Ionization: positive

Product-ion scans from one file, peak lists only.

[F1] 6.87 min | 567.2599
63.0292 49
539.2651 57
567.2592 999

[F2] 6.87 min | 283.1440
219.1388 537
232.1284 999
239.1363 619
253.1341 746
283.1450 607

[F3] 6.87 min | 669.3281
565.2811 350
583.2915 427
669.3274 999

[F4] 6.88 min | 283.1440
283.1440 999

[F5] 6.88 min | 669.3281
550.2567 63
565.2805 999
566.2834 73
669.3272 355

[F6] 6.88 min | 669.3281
87.0441 106
565.2808 280
583.2913 418
669.3280 999

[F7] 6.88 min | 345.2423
345.2423 999

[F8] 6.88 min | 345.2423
327.2321 498
345.2423 999

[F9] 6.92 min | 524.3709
524.3709 999

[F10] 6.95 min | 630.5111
101.0404 882
385.2758 999
595.4745 562

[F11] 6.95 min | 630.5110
508.3396 999
509.3429 278
630.5111 335

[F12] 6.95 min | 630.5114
385.2759 999
595.4745 938

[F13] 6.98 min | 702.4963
700.4882 999
702.4958 113

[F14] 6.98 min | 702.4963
86.0965 79
146.9819 135
184.0734 241
643.4215 159
702.4960 999

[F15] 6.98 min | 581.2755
421.2391 66
435.2549 107
463.2501 82
465.2284 144
479.2443 105
493.2399 101
494.2676 127
522.2619 126
553.2809 125
581.2755 999

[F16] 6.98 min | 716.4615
716.4616 999

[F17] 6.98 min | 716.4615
86.0964 86
162.9557 117
575.5032 281
657.3892 299
716.4612 999

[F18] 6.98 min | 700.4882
700.4880 999

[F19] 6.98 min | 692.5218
692.5217 999

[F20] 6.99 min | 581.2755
64.5866 50
522.2621 25
553.2808 61
581.2758 999

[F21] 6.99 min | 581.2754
64.5866 50
522.2625 27
553.2807 59
581.2759 999

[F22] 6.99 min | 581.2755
421.2380 42
435.2545 72
463.2506 54
465.2287 111
479.2445 78
493.2542 74
494.2686 100
522.2631 90
553.2809 85
581.2759 999

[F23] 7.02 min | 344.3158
344.3158 999

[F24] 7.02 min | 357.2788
81.0447 53
110.0200 49
111.0202 38
171.1492 41
202.0777 999
203.0809 129
335.2791 38
344.3158 242
345.3192 58
357.2786 28

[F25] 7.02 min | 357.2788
357.2713 999

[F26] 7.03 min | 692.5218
95.0855 61
170.0578 249
184.0734 188
523.4720 999
692.5292 574

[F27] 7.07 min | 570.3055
63.3677 48
511.2931 21
570.3054 999

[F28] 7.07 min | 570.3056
202.0777 831
203.0808 111
284.1519 921
285.1550 78
566.2885 14
567.2962 999
568.2993 379

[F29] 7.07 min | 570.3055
63.3677 48
511.2930 25
570.3058 999

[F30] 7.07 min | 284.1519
202.0777 250
266.1412 15
284.1520 999

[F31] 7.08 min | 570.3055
63.3676 48
511.2921 22
570.3052 999

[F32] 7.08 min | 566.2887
63.0332 999
141.8289 46
479.2437 86
494.2663 75
507.2746 283
508.2828 554
538.2561 112
549.2868 82
552.2729 121
566.2886 762

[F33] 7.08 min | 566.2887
63.0335 882
479.2437 106
494.2670 78
507.2746 368
508.2829 607
538.2567 113
549.2867 82
551.2665 52
552.2726 136
566.2886 999

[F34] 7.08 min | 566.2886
202.0777 849
203.0808 112
284.1519 999
285.1550 76

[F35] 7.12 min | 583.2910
495.2380 136
583.2910 999

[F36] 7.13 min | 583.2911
64.8106 49
583.2911 999

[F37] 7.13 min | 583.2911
336.3259 999
337.3295 230
583.2911 560

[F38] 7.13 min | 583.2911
64.8106 49
554.2521 25
583.2914 999

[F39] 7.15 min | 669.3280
583.2913 781
584.2932 51
625.3019 288
669.3278 999

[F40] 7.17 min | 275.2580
275.2580 999

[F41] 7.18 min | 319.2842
319.2842 999

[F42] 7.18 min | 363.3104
363.3104 999

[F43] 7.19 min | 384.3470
335.2943 999

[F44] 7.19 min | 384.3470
352.3211 999

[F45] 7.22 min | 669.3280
511.2702 853
565.2808 999
583.2914 356
625.3016 288
669.3257 315

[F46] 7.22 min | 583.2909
583.2919 999

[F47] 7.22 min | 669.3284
582.2831 38
583.2912 886
584.2940 65
625.3017 372
669.3279 999

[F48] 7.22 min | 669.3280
583.2911 112
584.2944 49
669.3281 999

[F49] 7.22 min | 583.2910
583.2910 999

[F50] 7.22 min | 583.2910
64.8106 49
583.2916 999

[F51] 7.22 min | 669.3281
511.2703 339
565.2810 594
583.2914 271
669.3268 999

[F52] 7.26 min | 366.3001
366.3001 999

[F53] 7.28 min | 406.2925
406.2925 999

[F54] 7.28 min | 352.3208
335.2946 634
352.3210 999

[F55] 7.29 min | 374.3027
374.3034 999

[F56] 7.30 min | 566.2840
62.9209 49
63.0333 13
506.2637 10
507.2716 41
508.2788 10
566.2844 999

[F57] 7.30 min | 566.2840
62.9209 49
63.0332 12
506.2643 11
507.2707 43
508.2793 8
566.2841 999

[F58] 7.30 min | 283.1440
283.1440 999

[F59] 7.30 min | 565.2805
506.2672 36
547.2709 5
565.2812 999

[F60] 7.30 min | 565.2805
62.8094 47
565.2805 999
